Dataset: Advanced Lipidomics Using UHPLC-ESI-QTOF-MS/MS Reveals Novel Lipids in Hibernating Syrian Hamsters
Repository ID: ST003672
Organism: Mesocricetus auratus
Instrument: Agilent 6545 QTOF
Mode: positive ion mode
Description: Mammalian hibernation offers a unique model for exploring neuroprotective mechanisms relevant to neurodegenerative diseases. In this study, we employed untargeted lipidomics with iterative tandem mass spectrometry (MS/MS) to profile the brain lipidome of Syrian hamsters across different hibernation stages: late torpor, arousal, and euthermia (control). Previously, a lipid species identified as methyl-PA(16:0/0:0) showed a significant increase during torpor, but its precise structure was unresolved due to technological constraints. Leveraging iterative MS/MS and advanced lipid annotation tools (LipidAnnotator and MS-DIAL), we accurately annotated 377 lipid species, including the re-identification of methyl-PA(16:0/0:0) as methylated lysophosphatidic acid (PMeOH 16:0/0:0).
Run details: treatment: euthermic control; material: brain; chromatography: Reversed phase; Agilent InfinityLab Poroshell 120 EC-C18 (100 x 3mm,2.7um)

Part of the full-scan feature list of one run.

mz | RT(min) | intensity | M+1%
1030.783 | 12.26 | 5.9e3 | 61
842.711 | 12.26 | 4.9e3 | -
1072.840 | 12.26 | 3.9e3 | 72
878.705 | 12.26 | 3.9e3 | 61
794.604 | 12.26 | 3.1e3 | -
1046.825 | 12.26 | 3.0e3 | -
841.719 | 12.26 | 2.8e3 | -
1048.838 | 12.26 | 2.7e3 | -
820.618 | 12.26 | 2.4e3 | -
856.720 | 12.26 | 2.4e3 | -
656.583 | 12.26 | 2.1e3 | -
810.707 | 12.26 | 1.8e3 | -
883.733 | 12.26 | 1.3e3 | -
755.653 | 12.26 | 1.0e3 | -
893.753 | 12.26 | 7.8e2 | -
1056.799 | 12.28 | 3.7e3 | -
840.716 | 12.28 | 2.1e3 | -
1014.789 | 12.28 | 1.4e3 | -
1028.787 | 12.28 | 1.2e3 | -
928.747 | 12.29 | 5.7e3 | 61
1024.840 | 12.29 | 5.2e3 | -
818.663 | 12.29 | 4.1e3 | 55
892.676 | 12.29 | 3.0e3 | 48
823.713 | 12.29 | 2.7e3 | -
785.664 | 12.29 | 1.5e3 | -
739.632 | 12.29 | 1.4e3 | -
988.771 | 12.29 | 1.4e3 | -
876.716 | 12.29 | 1.4e3 | -
607.612 | 12.29 | 1.2e3 | -
672.626 | 12.31 | 4.3e3 | -
866.661 | 12.31 | 4.1e3 | 57
589.531 | 12.31 | 2.9e3 | 52
863.658 | 12.31 | 1.9e3 | -
568.561 | 12.31 | 1.8e3 | -
724.658 | 12.31 | 1.7e3 | -
1087.797 | 12.31 | 9.0e2 | -
992.940 | 12.31 | 8.6e2 | -
1064.836 | 12.33 | 7.2e3 | 72
682.680 | 12.33 | 3.9e3 | -
1006.783 | 12.33 | 3.8e3 | -
1054.296 | 12.33 | 3.8e3 | 86
674.611 | 12.33 | 2.5e3 | -
809.698 | 12.33 | 1.9e3 | -
826.704 | 12.33 | 1.5e3 | -
679.563 | 12.33 | 1.3e3 | -
165.965 | 12.33 | 1.3e3 | -
202.217 | 12.33 | 1.0e3 | -
1090.851 | 12.34 | 6.0e3 | 67
1032.797 | 12.34 | 3.1e3 | 81
752.720 | 12.34 | 1.6e3 | -
781.699 | 12.34 | 9.8e2 | -
119.089 | 12.34 | 9.7e2 | -
659.605 | 12.34 | 9.4e2 | -
150.113 | 12.34 | 8.1e2 | -
540.533 | 12.34 | 8.0e2 | -
1040.833 | 12.36 | 4.8e3 | 68
726.707 | 12.36 | 3.2e3 | 53
982.783 | 12.36 | 2.7e3 | -
1008.796 | 12.36 | 2.3e3 | 80
668.651 | 12.36 | 2.2e3 | -
636.632 | 12.36 | 2.1e3 | -
671.626 | 12.36 | 1.5e3 | -
798.685 | 12.36 | 8.7e2 | -
723.625 | 12.36 | 8.5e2 | -
1072.841 | 12.38 | 4.4e3 | 65
597.546 | 12.38 | 2.0e3 | -
879.710 | 12.38 | 1.7e3 | -
453.430 | 12.38 | 1.5e3 | -
896.711 | 12.38 | 1.4e3 | 59
842.697 | 12.38 | 1.4e3 | -
912.599 | 12.38 | 8.8e2 | -
167.964 | 12.38 | 8.6e2 | -
893.831 | 12.38 | 7.5e2 | -
614.572 | 12.39 | 7.3e3 | 38
808.618 | 12.39 | 5.7e3 | 50
830.600 | 12.39 | 3.3e3 | 47
834.633 | 12.39 | 3.3e3 | -
481.462 | 12.39 | 2.8e3 | -
1098.857 | 12.39 | 2.6e3 | -
635.500 | 12.39 | 2.5e3 | -
818.717 | 12.39 | 2.3e3 | 42
1100.869 | 12.39 | 1.9e3 | -
856.615 | 12.39 | 1.9e3 | 49
995.330 | 12.39 | 1.4e3 | -
991.936 | 12.39 | 1.0e3 | -
796.702 | 12.39 | 1.0e3 | -
972.752 | 12.41 | 1.4e3 | -
994.330 | 12.41 | 1.3e3 | -
1035.355 | 12.41 | 1.3e3 | -
676.621 | 12.41 | 9.5e2 | -
655.564 | 12.43 | 2.7e3 | -
671.537 | 12.43 | 1.8e3 | -
957.736 | 12.43 | 1.3e3 | 61
884.710 | 12.43 | 1.1e3 | 65
811.707 | 12.43 | 9.8e2 | -
194.119 | 12.43 | 8.0e2 | -
851.745 | 12.44 | 3.5e3 | -
1048.840 | 12.44 | 2.5e3 | 70
990.786 | 12.44 | 1.4e3 | -
651.606 | 12.44 | 1.1e3 | -
